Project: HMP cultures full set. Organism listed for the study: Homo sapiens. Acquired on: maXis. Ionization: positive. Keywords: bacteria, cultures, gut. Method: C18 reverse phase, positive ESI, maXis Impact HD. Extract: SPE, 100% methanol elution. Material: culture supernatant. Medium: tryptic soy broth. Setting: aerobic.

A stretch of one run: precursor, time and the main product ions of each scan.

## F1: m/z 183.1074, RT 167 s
Abundant: 156.1031 | Less abundant: 85.0445; 183.1056 | Low abundance: 86.0771; 123.0143; 124.0549; 126.9175; 139.0038; 143.0071; 157.1109; 158.1055; 163.0692; 169.0218; 171.0499

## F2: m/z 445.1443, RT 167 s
Abundant: 136.0445; 229.1019; 235.0896; 383.1431; 399.1111 | Less abundant: 120.0525; 127.0571; 137.0455; 155.0450; 217.0831; 245.0733; 263.0796; 286.1109; 384.1447

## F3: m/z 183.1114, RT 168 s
Abundant: 156.1064; 183.1113 | Less abundant: 84.0664; 85.0450; 100.0541; 114.0318; 157.1102; 167.0406; 180.0084

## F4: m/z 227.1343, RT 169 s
Abundant: 86.0804; 227.1340 | Less abundant: 114.0702; 154.1323; 182.1183; 199.0763; 199.1447; 200.1493 | Low abundance: 119.0704; 183.1170; 198.0456; 208.0652; 212.0577; 224.0410

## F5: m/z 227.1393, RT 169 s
Abundant: 86.0820; 227.1399 | Less abundant: 114.0714; 154.1342; 182.1243; 199.1459 | Low abundance: 95.0699; 98.0825; 106.0470; 170.0826; 179.1006; 183.1230; 200.1594; 210.0878

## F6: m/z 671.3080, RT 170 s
Abundant: 473.2019 | Less abundant: 86.0820; 120.0611; 183.1205; 215.1042; 217.0990; 229.1180; 244.0904; 245.0899; 263.0975; 279.1265; 360.1367; 376.1608; 474.2047

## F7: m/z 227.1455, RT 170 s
Abundant: 86.0854; 227.1447 | Less abundant: 114.0766; 152.0499; 154.1355; 182.1297; 199.1504 | Low abundance: 86.0683; 114.0579; 141.0816; 154.0464; 171.0908; 181.0705; 182.0644

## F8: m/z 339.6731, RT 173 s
Abundant: 116.0596; 120.0698; 195.0748; 212.0973 | Less abundant: 86.0894; 185.0888; 197.0888; 210.0831; 213.1033; 223.0674; 251.0569; 266.1055; 268.1093; 325.1729

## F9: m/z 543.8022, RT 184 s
Abundant: 116.0699; 229.1541; 233.1367 | Less abundant: 86.0949; 117.0731; 120.0535; 183.1463; 215.1373; 227.1169; 230.1563; 255.1112; 261.1324; 358.1881; 533.2488

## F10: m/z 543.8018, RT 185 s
Abundant: 116.0689; 180.1005; 223.1429; 229.1532; 251.1374; 279.1325 | Less abundant: 86.0950; 120.0544; 120.0794; 152.0676; 154.1210; 182.1169; 233.1384; 261.1337

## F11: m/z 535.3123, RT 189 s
Abundant: 180.1010; 265.1912; 293.1853; 321.1818 | Less abundant: 182.1173; 194.1162; 196.1691; 237.1956; 244.1225; 266.1921; 281.1147; 294.1904; 322.1822; 535.3095

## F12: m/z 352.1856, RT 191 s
Abundant: 179.1163; 235.1073; 352.1840 | Less abundant: 123.0546; 180.1217; 236.1124 | Low abundance: 84.0441; 96.0432; 116.0699; 137.1053; 168.1197; 194.1157; 208.1131; 278.1870

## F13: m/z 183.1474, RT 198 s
Abundant: 83.0804; 99.9405; 110.9728; 136.1125; 137.1154; 137.1294; 141.0542; 147.0429; 155.1158; 156.1386; 158.1415; 160.9048; 164.0682; 183.1502

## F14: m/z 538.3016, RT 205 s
Abundant: 169.0746; 395.2291; 538.2992 | Less abundant: 116.0678; 120.0810; 144.0790; 170.0822; 181.0973; 196.0974; 215.1359; 239.1532; 279.1508; 324.1696; 396.2358

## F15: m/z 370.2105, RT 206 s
Abundant: 178.0625; 229.1535; 273.1342; 301.1302 | Less abundant: 86.0942; 160.0501; 183.1477; 188.0445; 199.0227; 206.0567; 211.1426; 230.1591; 274.1384; 302.1306

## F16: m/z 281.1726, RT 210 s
Abundant: 281.1751 | Less abundant: 120.0845; 158.0810; 167.0776; 168.0649; 170.9090; 191.1268; 193.1060; 197.1289; 199.1419; 206.1082; 235.1732; 236.1065; 242.1280

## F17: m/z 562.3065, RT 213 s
Abundant: 84.0428; 120.0804; 171.1443; 195.1137; 217.1344; 227.1007; 229.1480; 245.1187; 249.1593; 344.1836; 391.2440; 455.2696; 486.2723; 500.2378

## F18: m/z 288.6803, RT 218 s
Abundant: 110.0711; 116.0693; 223.1552 | Less abundant: 86.0936; 125.0152; 175.1094; 178.1302; 242.1561; 251.1516; 252.1648; 270.1886; 270.2652; 273.1896; 287.1645

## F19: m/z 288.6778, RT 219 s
Abundant: 110.0685; 116.0684; 223.1525; 251.1523 | Less abundant: 86.0947; 95.0893; 151.1401; 161.1076; 178.0867; 178.1331; 235.2767; 242.1528; 286.8161; 287.1099

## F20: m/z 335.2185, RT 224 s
Abundant: 335.2183 | Less abundant: 123.0439; 136.0743; 147.0429; 165.0549; 182.0787; 255.1247 | Low abundance: 166.0491; 181.0625; 201.1324; 218.0998; 223.1750; 246.1268; 290.1574

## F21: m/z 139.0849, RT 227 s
Abundant: 139.0846 | Less abundant: 108.0577; 109.0698; 111.0761; 121.0349; 121.0719

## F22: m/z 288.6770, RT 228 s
Abundant: 120.0794 | Less abundant: 79.0532; 110.0713; 116.0697; 127.1104; 131.0482; 166.0842; 223.1550; 251.1497 | Low abundance: 82.0517; 123.0584; 161.1100; 178.1501; 201.0981

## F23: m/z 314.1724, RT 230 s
Abundant: 314.1689 | Less abundant: 77.0444; 133.0608; 154.0210; 170.0526; 204.0517; 242.0648; 242.0941; 254.2126; 265.0761; 271.0693; 271.0923; 280.2679; 312.1857

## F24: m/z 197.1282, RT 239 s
Abundant: 197.1251 | Less abundant: 85.0642; 111.0770; 124.1237; 125.0072; 133.9670; 141.1384; 150.0639; 155.0773; 156.0868; 167.0695; 170.1315; 179.0365; 186.0983

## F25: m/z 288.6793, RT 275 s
Abundant: 110.0700; 116.0685 | Less abundant: 86.0999; 123.0840; 125.1106; 132.0760; 142.0968; 165.1350; 178.1338; 195.0070; 211.1440; 223.1521; 251.1432; 265.0002

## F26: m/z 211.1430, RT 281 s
Abundant: 211.1414 | Less abundant: 84.9579; 86.0937; 111.1014; 114.0906; 126.0785; 138.1287; 154.0767; 162.0925; 183.1493; 192.0967 | Low abundance: 85.0619; 127.0876; 185.1608

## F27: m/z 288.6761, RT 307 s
Abundant: 110.0709; 116.0690; 251.1493 | Less abundant: 80.9480; 86.0923; 132.0949; 136.0831; 155.0397; 178.1321; 183.1629; 191.0630; 199.0561; 275.0938; 283.8793

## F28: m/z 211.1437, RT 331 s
Abundant: 211.1410 | Less abundant: 86.0942; 138.1259; 171.9448; 182.0058; 183.1737 | Low abundance: 90.9027; 125.0906; 154.0752; 170.1791; 183.1520

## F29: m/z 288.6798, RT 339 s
Abundant: 110.0691; 251.1532 | Less abundant: 81.0435; 86.0947; 105.0713; 116.0716; 117.0634; 161.1095; 174.9900; 197.1234; 218.1277; 223.1488; 226.7741; 283.8801

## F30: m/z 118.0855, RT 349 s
Abundant: 118.0856 | Less abundant: 76.9316
